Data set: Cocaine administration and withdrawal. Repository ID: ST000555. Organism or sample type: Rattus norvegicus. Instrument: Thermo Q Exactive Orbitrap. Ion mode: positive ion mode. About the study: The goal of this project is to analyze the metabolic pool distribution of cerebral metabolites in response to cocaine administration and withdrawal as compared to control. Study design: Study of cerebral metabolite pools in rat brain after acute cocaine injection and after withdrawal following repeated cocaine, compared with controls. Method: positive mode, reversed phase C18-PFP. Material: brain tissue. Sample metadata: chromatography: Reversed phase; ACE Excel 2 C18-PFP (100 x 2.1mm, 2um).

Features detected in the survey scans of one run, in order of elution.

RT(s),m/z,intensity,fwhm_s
169,94.4,3.5e4,7
169,835.7,3.5e4,3
169,842.1,3.3e4,2
169,760.1,3.2e4,2
169,486.2,3.1e4,4
169,661.1,5.5e4,4
169,797.1,5.5e4,3
169,538.4,4.3e4,4
169,211.0,3.6e4,4
169,333.2,3.5e4,2
169,636.7,3.4e4,2
169,750.5,3.1e4,2
169,339.3,3.1e4,3
170,682.1,1.1e5,2
170,594.5,9.8e4,5
170,568.9,6.2e4,3
170,271.2,4.3e4,2
170,751.5,3.9e4,2
170,478.9,2.7e4,3
170,508.2,1.2e5,4
170,789.1,8.8e4,3
170,846.7,7.9e4,2
170,574.1,7.7e4,5
170,399.2,7.1e4,2
170,594.0,6.9e4,4
170,775.0,5.0e4,2
170,476.0,5.0e4,2
170,532.5,4.2e4,3
170,806.1,4.1e4,5
170,770.6,3.8e4,2
170,484.8,3.7e4,4
170,588.5,3.7e4,5
170,650.7,3.3e4,4
170,477.0,2.8e4,3
170,769.7,2.7e4,5
171,806.9,5.5e4,7
171,890.1,4.5e4,4
171,692.8,4.3e4,4
171,999.6,3.7e4,2
171,638.9,3.2e4,6
